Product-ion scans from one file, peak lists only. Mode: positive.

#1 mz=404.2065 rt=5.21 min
404.2065 100

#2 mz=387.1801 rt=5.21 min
387.1801 100

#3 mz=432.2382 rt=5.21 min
105.0698 100

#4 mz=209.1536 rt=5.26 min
209.1541 100

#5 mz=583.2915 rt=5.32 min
507.2750 100
566.2883 93
583.2913 43

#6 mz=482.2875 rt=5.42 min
482.2875 100

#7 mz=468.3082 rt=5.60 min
468.3082 100

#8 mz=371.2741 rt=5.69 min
371.2741 100

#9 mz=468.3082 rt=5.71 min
468.3082 100

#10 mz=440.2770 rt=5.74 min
58.0651 100
285.2424 45
440.2767 78

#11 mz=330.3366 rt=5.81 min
330.3366 100

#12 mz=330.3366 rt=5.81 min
330.3369 100

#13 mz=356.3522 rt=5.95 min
356.3522 100

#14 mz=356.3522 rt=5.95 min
356.3524 100

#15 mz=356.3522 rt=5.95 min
356.3525 100

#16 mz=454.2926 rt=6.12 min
313.2737 100

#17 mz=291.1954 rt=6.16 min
291.1954 100

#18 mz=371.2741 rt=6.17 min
371.2751 100

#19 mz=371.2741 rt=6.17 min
69.0699 22
70.0499 15
107.0654 14
116.0828 15
117.0588 22
163.0917 18
353.2640 17
371.2744 100

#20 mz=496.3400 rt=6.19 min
496.3398 100

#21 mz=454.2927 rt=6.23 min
313.2740 100
454.2867 78

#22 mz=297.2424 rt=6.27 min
279.2321 100
297.2442 48

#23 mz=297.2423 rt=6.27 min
109.1011 100
279.2320 87

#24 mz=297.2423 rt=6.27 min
279.2319 100
297.2438 54

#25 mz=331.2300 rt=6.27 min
331.2300 100

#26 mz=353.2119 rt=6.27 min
353.2119 100

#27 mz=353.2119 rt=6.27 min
305.2451 100
353.2113 48

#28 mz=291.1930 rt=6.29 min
202.0777 100
203.0808 13

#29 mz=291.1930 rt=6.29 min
291.1937 100

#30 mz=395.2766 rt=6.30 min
395.2766 100

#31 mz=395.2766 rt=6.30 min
395.2763 100

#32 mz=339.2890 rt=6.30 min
339.2890 100

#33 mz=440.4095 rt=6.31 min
440.4095 100

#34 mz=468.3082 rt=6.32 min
468.3082 100

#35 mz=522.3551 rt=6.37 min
522.3552 100

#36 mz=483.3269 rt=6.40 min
482.3216 100
483.3260 28

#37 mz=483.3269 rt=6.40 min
72.0808 100
73.0841 20
314.2774 18

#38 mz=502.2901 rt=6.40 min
459.2481 100

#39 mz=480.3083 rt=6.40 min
339.2894 100
480.3084 94

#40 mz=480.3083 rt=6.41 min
480.3083 100
480.3540 1

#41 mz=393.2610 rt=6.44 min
393.2598 100

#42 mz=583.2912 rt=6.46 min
506.2674 2
553.2803 4
565.2804 2
583.2916 100

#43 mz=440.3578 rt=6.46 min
59.0492 100
423.3318 65

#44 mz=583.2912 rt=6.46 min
506.2657 1
524.2776 1
553.2808 4
565.2799 2
583.2916 100

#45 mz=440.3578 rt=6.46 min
440.3578 100

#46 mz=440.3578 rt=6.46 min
59.0492 100
423.3318 61

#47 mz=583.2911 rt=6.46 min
506.2674 2
524.2781 2
553.2806 4
565.2797 2
583.2913 100

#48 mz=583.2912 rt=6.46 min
440.3578 7
583.2912 100

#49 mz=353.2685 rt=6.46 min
183.1380 36
353.2688 100

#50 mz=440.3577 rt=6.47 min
59.0492 100

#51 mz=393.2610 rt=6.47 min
393.2613 100

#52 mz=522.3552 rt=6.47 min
184.0734 100
522.3557 71

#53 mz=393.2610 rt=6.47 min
393.2612 100

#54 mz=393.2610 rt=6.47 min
393.2607 100

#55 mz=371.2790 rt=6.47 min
353.2691 100

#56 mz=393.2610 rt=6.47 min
393.2613 100

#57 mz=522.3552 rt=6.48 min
522.3552 100

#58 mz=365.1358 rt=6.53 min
365.1361 100

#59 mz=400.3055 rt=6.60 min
400.3055 100

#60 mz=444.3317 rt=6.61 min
444.3317 100

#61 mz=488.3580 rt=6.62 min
488.3580 100

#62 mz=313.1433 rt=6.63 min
313.1433 100

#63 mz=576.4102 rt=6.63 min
576.4102 100
